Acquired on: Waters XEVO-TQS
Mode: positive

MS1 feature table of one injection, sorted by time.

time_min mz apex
18.25 427.536 8.4e6
18.25 350.573 8.4e6
18.25 300.949 8.3e6
18.25 336.807 8.2e6
18.25 465.184 8.1e6
18.25 226.477 8.1e6
18.25 582.925 8.1e6
18.25 299.348 7.9e6
18.25 269.701 7.7e6
18.25 405.254 7.6e6
18.25 405.190 7.5e6
18.25 426.704 7.5e6
18.25 284.493 7.4e6
18.25 128.883 7.3e6
18.26 514.996 2.1e7
18.26 186.454 2.1e7
18.26 515.124 1.9e7
18.26 433.363 1.9e7
18.26 418.892 1.9e7
18.26 135.095 1.8e7
18.26 514.676 1.7e7
18.26 134.774 1.7e7
18.26 134.646 1.6e7
18.26 514.548 1.6e7
18.26 226.926 1.5e7
18.26 226.990 1.5e7
18.26 418.828 1.4e7
18.26 418.700 1.4e7
18.26 226.734 1.4e7
18.26 350.830 1.4e7
18.26 350.766 1.3e7
18.26 240.821 1.3e7
18.26 351.214 1.3e7
18.26 514.484 1.2e7
18.26 350.958 1.2e7
18.26 351.278 1.2e7
18.26 418.508 1.2e7
18.26 240.757 1.2e7
18.26 356.784 1.1e7
18.26 228.847 1.1e7
